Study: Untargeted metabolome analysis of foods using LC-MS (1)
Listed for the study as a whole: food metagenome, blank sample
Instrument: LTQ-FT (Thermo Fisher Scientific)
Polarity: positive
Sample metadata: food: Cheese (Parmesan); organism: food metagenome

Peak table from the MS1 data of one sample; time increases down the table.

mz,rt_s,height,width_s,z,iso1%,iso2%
505.788,3383,1.6e5,19,2,56,-
673.027,3383,3.8e4,16,-,-,-
779.441,3392,5.5e4,19,2,79,-
683.488,3392,2.1e4,30,-,-,-
236.128,3394,4.4e4,22,-,-,-
997.547,3402,4.7e4,21,-,-,-
748.643,3402,2.9e4,64,-,-,-
927.312,3405,2.3e4,34,-,-,-
295.144,3409,9.1e4,24,-,-,-
613.789,3409,3.7e4,25,-,-,-
970.455,3413,1.7e5,17,-,-,-
485.732,3413,7.0e4,21,-,-,-
754.905,3413,4.2e4,20,2,61,-
1124.104,3413,3.1e4,97,-,-,-
656.853,3413,2.3e4,17,-,-,-
689.359,3417,2.0e5,18,2,81,-
823.466,3422,2.5e5,20,2,86,-
998.033,3422,1.9e5,16,2,110,-
832.478,3422,5.3e4,16,-,-,-
825.436,3422,4.1e4,29,-,-,-
789.157,3422,3.6e4,38,-,-,-
984.035,3426,9.4e5,21,2,112,-
1270.669,3426,5.9e5,21,2,125,-
847.446,3426,4.4e5,21,3,162,-
1279.684,3426,1.7e5,21,1,39,-
1280.185,3426,1.3e5,16,-,-,-
686.370,3426,8.5e4,21,2,104,-
1010.992,3426,6.0e4,16,-,-,-
964.818,3426,4.9e4,81,-,-,-
962.236,3426,4.4e4,212,-,-,-
677.020,3426,3.3e4,193,-,-,-
747.084,3426,3.1e4,215,-,-,-
563.834,3426,2.5e4,58,-,-,-
1101.597,3430,7.1e5,26,1,66,25
540.311,3430,6.4e5,26,2,62,-
1096.641,3430,2.5e5,26,1,63,-
993.047,3430,2.2e5,21,2,65,-
656.358,3430,1.4e5,21,3,95,-
1117.568,3430,9.0e4,16,-,-,-
1120.592,3430,4.1e4,45,-,-,-
266.190,3430,4.1e4,21,-,-,-
567.270,3430,3.9e4,16,-,-,-
967.429,3430,3.7e4,29,-,-,-
560.316,3430,3.6e4,53,-,-,-
675.749,3430,2.1e4,69,-,-,-
966.132,3430,1.6e4,29,-,-,-
969.526,3433,6.9e4,16,-,-,-
563.830,3433,2.7e4,79,-,-,-
266.139,3443,8.5e5,34,1,14,-
531.272,3443,4.8e4,17,-,-,-
1122.134,3443,3.9e4,53,-,-,-
959.670,3443,3.6e4,21,-,-,-
823.781,3443,1.7e4,21,-,-,-
656.852,3447,4.2e4,16,-,-,-
331.222,3447,2.4e4,18,-,-,-
789.128,3451,3.0e4,30,-,-,-
1034.559,3455,3.5e5,20,2,104,-
1035.312,3455,2.4e5,20,-,-,-
1034.809,3459,4.0e5,20,-,-,-
198.149,3459,1.9e5,28,-,-,-
1034.307,3459,1.5e5,20,-,-,-
782.446,3459,8.7e4,24,-,-,-
1039.564,3459,2.6e4,16,-,-,-
706.599,3459,2.2e4,42,-,-,-
516.299,3463,7.8e4,21,-,-,-
804.430,3463,3.4e4,16,-,-,-
704.388,3467,2.9e5,20,2,81,-
712.902,3467,5.1e4,17,-,-,-
964.828,3467,3.6e4,65,-,-,-
759.657,3467,3.6e4,31,-,-,-
385.176,3471,2.1e5,24,1,26,-
791.328,3471,6.0e4,16,-,-,-
500.238,3471,3.5e4,20,-,-,-
967.414,3471,3.3e4,70,-,-,-
697.232,3471,2.3e4,61,-,-,-
363.195,3471,1.8e4,31,-,-,-
813.453,3475,1.6e5,23,1,46,-
719.416,3475,2.8e4,40,-,-,-
1121.894,3483,3.6e4,94,-,-,-
674.350,3483,3.0e4,23,-,-,-
835.426,3487,2.0e5,27,1,50,-
642.462,3487,2.9e4,24,-,-,-
857.406,3490,8.8e4,23,1,41,-
854.412,3490,4.9e4,16,-,-,-
1073.837,3495,8.5e4,24,2,67,-
1073.585,3495,7.4e4,24,-,-,-
975.051,3495,7.3e4,24,2,119,-
749.388,3499,2.3e5,24,1,46,11
771.368,3499,1.1e5,20,1,45,-
195.149,3499,4.6e4,24,-,-,-
409.234,3499,4.1e4,32,-,-,-
1030.320,3499,3.9e4,16,-,-,-
841.131,3499,1.9e4,24,-,-,-
893.512,3502,9.8e4,25,-,-,-
893.847,3502,6.8e4,16,-,-,-
759.545,3506,4.3e4,67,-,-,-
799.338,3506,3.4e4,49,-,-,-
705.899,3520,3.7e5,19,2,83,-
714.413,3520,6.2e4,19,2,57,-
897.718,3520,2.0e4,64,-,-,-
1122.142,3525,3.7e4,33,-,-,-
719.612,3525,2.2e4,94,-,-,-
674.929,3525,1.8e4,53,-,-,-
642.368,3525,1.7e4,33,-,-,-
691.901,3530,8.8e5,25,2,79,-
700.415,3530,1.3e5,29,2,74,-
699.892,3530,3.9e4,15,-,-,-
759.310,3530,3.8e4,33,-,-,-
847.052,3530,2.7e4,44,-,-,-
673.219,3530,1.8e4,42,-,-,-
676.896,3535,8.5e4,22,2,95,-
824.455,3535,6.6e4,32,-,-,-
908.302,3535,2.5e4,58,-,-,-
1121.615,3535,2.2e4,33,-,-,-
748.645,3535,2.2e4,62,-,-,-
829.412,3540,4.6e5,28,1,46,12
922.495,3540,1.3e5,23,1,57,-
699.408,3540,7.6e4,23,-,-,-
938.527,3540,5.9e4,18,1,73,-
653.920,3540,3.1e4,49,-,-,-
903.984,3544,1.4e5,17,2,112,-
912.499,3544,4.5e4,17,-,-,-
518.835,3544,1.7e4,67,-,-,-
719.214,3547,4.0e4,43,-,-,-
654.012,3547,3.7e4,43,-,-,-
373.306,3547,3.0e4,17,-,-,-
683.286,3547,2.3e4,17,-,-,-
450.262,3547,1.9e4,41,-,-,-
776.447,3552,9.2e4,22,3,74,-
1164.666,3552,7.5e4,17,-,-,-
662.410,3552,6.4e4,22,2,83,-
1120.573,3552,3.1e4,55,-,-,-
654.194,3552,1.9e4,61,-,-,-
1104.556,3557,8.9e4,22,1,53,-
541.787,3557,5.8e4,22,2,64,-
865.494,3557,4.6e4,31,3,113,-
719.510,3557,3.9e4,55,-,-,-
926.982,3557,1.7e4,43,-,-,-
881.515,3561,2.3e5,22,-,-,-
1082.569,3561,6.6e4,20,1,56,-
903.498,3561,5.6e4,22,-,-,-
927.649,3561,4.2e4,58,-,-,-
865.504,3566,4.7e4,20,-,-,-
1008.844,3566,4.0e4,29,-,-,-
681.912,3566,3.3e4,23,2,95,-
777.419,3569,1.2e5,21,1,50,-
338.244,3569,8.4e4,18,-,-,-
800.400,3569,2.6e4,17,-,-,-
249.206,3569,1.6e4,46,-,-,-
418.262,3572,5.1e4,16,-,-,-
799.226,3575,5.0e4,26,-,-,-
959.665,3575,4.3e4,38,-,-,-
525.380,3575,1.6e4,49,-,-,-
759.320,3578,6.5e4,113,-,-,-
443.218,3578,2.4e4,25,-,-,-
784.779,3582,4.2e4,60,-,-,-
897.711,3582,1.8e4,33,-,-,-
1140.622,3587,1.9e5,17,-,-,-
613.792,3587,5.2e4,55,-,-,-
716.883,3587,5.2e4,14,-,-,-
748.636,3587,3.5e4,57,-,-,-
1131.602,3590,4.6e5,21,2,127,-
491.333,3590,3.9e5,23,1,23,-
790.414,3590,2.2e5,23,1,44,-
774.443,3590,1.6e5,23,1,37,-
948.499,3590,1.3e5,23,3,198,-
760.455,3590,9.2e4,23,-,-,-
545.252,3590,8.6e4,26,-,-,-
754.737,3590,6.4e4,21,3,159,-
706.603,3590,4.3e4,47,-,-,-
319.165,3590,4.2e4,32,-,-,-
967.392,3590,3.2e4,37,-,-,-
387.724,3590,2.5e4,17,-,-,-
789.405,3595,8.0e4,26,-,-,-
562.950,3595,4.6e4,263,-,-,-
750.200,3595,3.7e4,32,-,-,-
517.714,3595,3.6e4,66,-,-,-
519.210,3595,3.3e4,316,-,-,-
516.969,3595,3.1e4,34,-,-,-
610.565,3595,3.0e4,53,-,-,-
1122.145,3595,2.7e4,28,-,-,-
483.721,3595,1.9e4,55,-,-,-
823.962,3599,3.7e5,23,2,108,-
898.526,3599,9.1e4,28,-,-,-
832.476,3599,7.3e4,36,-,-,-
854.482,3599,4.6e4,32,-,-,-
683.486,3599,3.9e4,91,-,-,-
1120.601,3599,3.7e4,90,-,-,-
1381.002,3599,3.2e4,89,-,-,-
683.685,3599,3.0e4,62,-,-,-
897.533,3599,2.3e4,39,-,-,-
518.835,3599,2.3e4,66,-,-,-
244.064,3604,2.9e4,24,-,-,-
927.170,3609,3.7e4,40,-,-,-
898.211,3609,3.4e4,24,-,-,-
706.203,3609,2.1e4,33,2,123,-
1393.741,3614,3.0e5,24,2,155,-
877.485,3614,4.0e4,19,-,-,-
935.502,3619,1.2e5,19,3,97,-
948.130,3619,1.0e5,19,-,-,-
1025.501,3619,8.6e4,19,1,59,-
1402.257,3619,8.5e4,19,2,179,-
942.805,3619,6.1e4,19,-,-,-
941.502,3619,5.1e4,23,-,-,-
927.298,3619,3.5e4,34,-,-,-
654.287,3624,2.9e4,48,-,-,-
516.972,3624,2.4e4,37,-,-,-
674.478,3624,2.1e4,18,-,-,-
719.116,3628,5.6e4,68,-,-,-
683.588,3628,4.7e4,82,-,-,-
1046.122,3628,4.6e4,16,-,-,-
946.872,3628,4.4e4,14,-,-,-
759.653,3628,4.1e4,13,-,-,-
683.789,3628,4.0e4,58,-,-,-
524.372,3628,3.9e4,472,-,-,-
967.412,3628,3.7e4,24,-,-,-
1156.488,3628,3.7e4,43,-,-,-
674.660,3628,2.6e4,24,-,-,-
799.125,3632,9.8e4,29,-,-,-
785.106,3632,4.6e4,44,-,-,-
654.194,3635,3.9e4,45,-,-,-
674.840,3635,2.6e4,46,-,-,-
1121.885,3638,3.7e4,32,-,-,-
324.207,3638,3.1e4,792,-,-,-
525.374,3638,1.5e4,40,-,-,-
742.225,3641,3.9e4,42,-,-,-
719.712,3641,2.4e4,86,-,-,-
683.387,3644,3.8e4,117,-,-,-
942.536,3644,3.3e4,16,-,-,-
654.101,3648,4.0e4,38,-,-,-
683.689,3648,3.8e4,37,-,-,-
1121.623,3648,3.3e4,82,-,-,-
719.012,3648,2.9e4,35,-,-,-
847.074,3648,1.9e4,42,-,-,-
189.148,3651,2.0e5,20,1,11,-
759.433,3651,6.3e4,40,-,-,-
171.138,3651,4.5e4,20,-,-,-
759.206,3651,4.3e4,46,-,-,-
706.804,3651,3.1e4,73,-,-,-
212.164,3651,3.1e4,20,-,-,-
599.679,3654,2.6e4,23,-,-,-
466.316,3658,3.4e5,20,1,29,6
377.207,3658,6.9e4,27,-,-,-
642.278,3658,2.6e4,48,-,-,-
378.249,3658,1.6e4,20,-,-,-
745.465,3661,1.1e5,17,-,-,-
893.974,3661,5.6e4,14,-,-,-
483.343,3661,5.1e4,17,-,-,-
581.377,3661,2.5e4,17,-,-,-
719.210,3665,9.1e4,79,-,-,-
962.238,3665,4.3e4,68,-,-,-
675.752,3665,2.3e4,154,-,-,-
876.394,3668,8.7e4,25,1,38,-
843.093,3668,6.5e4,144,-,-,-
613.798,3668,5.5e4,39,-,-,-
862.408,3668,5.1e4,15,-,-,-
677.020,3668,3.6e4,122,-,-,-
1121.900,3668,3.5e4,17,-,-,-
394.589,3668,3.2e4,39,-,-,-
280.134,3668,2.7e4,22,-,-,-
1343.862,3668,2.6e4,29,-,-,-
839.156,3668,2.6e4,96,-,-,-
610.562,3668,2.4e4,88,-,-,-
559.446,3668,1.9e4,43,-,-,-
559.302,3671,5.9e5,22,1,32,6
892.372,3671,2.0e5,18,1,46,-
891.362,3671,1.2e5,14,-,-,-
613.220,3671,6.7e4,25,1,36,-
581.283,3671,5.8e4,25,-,-,-
967.424,3671,4.5e4,38,-,-,-
302.136,3671,4.3e4,18,-,-,-
750.203,3671,4.1e4,132,-,-,-
516.970,3671,3.1e4,206,-,-,-
846.058,3671,3.0e4,21,-,-,-
761.477,3674,9.0e4,25,2,97,-
765.416,3674,8.2e4,18,-,-,-
743.432,3674,7.6e4,18,-,-,-
964.820,3674,4.4e4,132,-,-,-
367.220,3674,3.3e4,18,-,-,-
897.497,3674,2.0e4,28,-,-,-
945.891,3677,2.3e4,18,-,-,-
518.836,3677,1.8e4,55,-,-,-
345.238,3679,7.7e4,49,-,-,-
353.150,3679,7.0e4,26,-,-,-
854.105,3679,5.7e4,32,-,-,-
706.702,3679,4.9e4,67,-,-,-
759.435,3679,4.7e4,49,-,-,-
959.653,3679,4.3e4,25,-,-,-
789.153,3679,3.3e4,20,-,-,-
759.642,3690,2.8e4,31,-,-,-
599.679,3690,2.4e4,27,-,-,-
784.999,3694,7.3e4,43,-,-,-
412.427,3694,3.2e4,28,-,-,-
673.423,3697,1.5e5,24,2,86,-
1060.580,3697,6.1e4,20,-,-,-
1127.611,3702,1.7e5,16,1,57,-
799.011,3702,1.2e5,24,-,-,-
1105.628,3702,7.5e4,20,1,84,-
827.455,3702,6.9e4,16,2,110,-
411.249,3702,5.0e4,31,-,-,-
967.415,3702,3.9e4,23,-,-,-
559.302,3706,3.0e5,26,-,-,-
891.367,3706,1.1e5,20,-,-,-
893.370,3706,5.0e4,28,-,-,-
683.489,3706,4.0e4,62,-,-,-
302.136,3706,3.6e4,26,-,-,-
964.831,3706,3.6e4,42,-,-,-
445.233,3706,2.2e4,31,-,-,-
876.393,3711,6.8e4,23,-,-,-
581.284,3711,4.7e4,24,-,-,-
562.950,3711,4.6e4,217,-,-,-
613.779,3711,4.3e4,42,-,-,-
234.148,3711,3.4e4,28,-,-,-
377.211,3711,3.2e4,31,-,-,-
621.444,3711,3.1e4,16,-,-,-
395.218,3711,2.6e4,23,-,-,-
846.053,3711,2.2e4,27,-,-,-
378.248,3711,1.7e4,83,-,-,-
642.457,3714,2.9e4,41,-,-,-
683.893,3714,2.3e4,50,-,-,-
683.287,3714,1.9e4,27,-,-,-
664.369,3721,9.1e4,21,2,82,-
968.028,3721,8.2e4,15,-,-,-
742.224,3721,7.8e4,70,-,-,-
683.689,3725,4.3e4,17,-,-,-
229.133,3729,4.3e4,23,-,-,-
674.655,3729,3.9e4,42,-,-,-
618.856,3729,3.2e4,60,-,-,-
675.744,3729,2.1e4,43,-,-,-
642.180,3729,2.0e4,70,-,-,-
683.791,3735,1.8e4,76,-,-,-
249.206,3735,1.6e4,31,-,-,-
713.425,3739,9.5e4,23,1,51,-
706.401,3739,6.3e4,49,-,-,-
735.407,3739,4.5e4,17,-,-,-
766.759,3739,3.2e4,27,-,-,-
306.134,3739,3.1e4,26,-,-,-
959.680,3739,2.5e4,39,-,-,-
799.130,3743,1.6e5,58,-,-,-
562.787,3743,7.8e4,22,2,86,-
1125.581,3743,6.5e4,22,-,-,-
599.592,3743,3.9e4,104,-,-,-
642.274,3743,3.5e4,77,-,-,-
654.376,3743,3.2e4,39,-,-,-
1124.555,3748,9.7e4,22,-,-,-
719.610,3748,7.0e4,183,-,-,-
654.286,3748,5.3e4,85,-,-,-
408.312,3748,4.6e4,21,-,-,-
1027.159,3752,1.3e5,39,-,-,-
553.627,3752,2.1e4,21,-,-,-
784.670,3756,6.2e4,65,-,-,-
706.602,3756,6.1e4,111,-,-,-
706.303,3756,4.8e4,57,-,-,-
759.207,3756,3.5e4,39,-,-,-
956.533,3756,3.1e4,21,-,-,-
642.366,3756,2.9e4,17,-,-,-
842.504,3760,3.5e5,25,1,51,14
864.486,3760,2.6e5,25,1,54,16
706.502,3760,7.0e4,72,-,-,-
784.781,3760,6.6e4,126,-,-,-
920.476,3760,5.7e4,17,1,63,-
719.710,3760,4.9e4,120,-,-,-
873.543,3760,4.6e4,17,-,-,-
244.190,3760,4.0e4,17,-,-,-
759.432,3760,3.6e4,26,-,-,-
959.660,3760,3.3e4,44,-,-,-
967.413,3760,2.8e4,29,-,-,-
719.114,3764,1.1e5,193,-,-,-
706.707,3764,3.0e4,56,-,-,-
681.361,3769,2.7e5,22,2,83,-
742.324,3773,7.0e4,54,-,-,-
599.426,3773,2.7e4,18,-,-,-
805.382,3773,1.6e4,31,-,-,-
616.373,3778,3.5e4,19,-,-,-
839.164,3778,2.1e4,40,-,-,-
759.329,3782,3.4e4,24,-,-,-
747.084,3787,2.2e4,219,-,-,-
627.270,3791,2.4e5,20,1,36,-
649.251,3791,5.2e4,15,-,-,-
964.819,3791,4.7e4,108,-,-,-
445.234,3791,4.5e4,23,-,-,-
614.737,3791,3.8e4,140,-,-,-
642.368,3791,2.2e4,106,-,-,-
524.363,3791,2.2e4,31,-,-,-
613.692,3791,2.2e4,77,-,-,-
719.412,3796,1.3e5,245,-,-,-
994.323,3796,5.1e4,28,1,70,-
962.232,3796,4.2e4,58,-,-,-
562.070,3796,3.6e4,385,-,-,-
677.018,3796,3.6e4,79,-,-,-
846.061,3796,2.6e4,43,1,70,-
748.639,3796,2.5e4,112,-,-,-
563.832,3796,2.4e4,58,-,-,-
947.530,3799,1.8e5,23,2,122,-
958.490,3799,6.1e4,19,-,-,-
742.424,3799,5.3e4,33,-,-,-
613.793,3799,3.8e4,32,-,-,-
967.428,3799,3.4e4,28,-,-,-
517.715,3799,3.3e4,138,-,-,-
997.570,3799,3.3e4,28,-,-,-
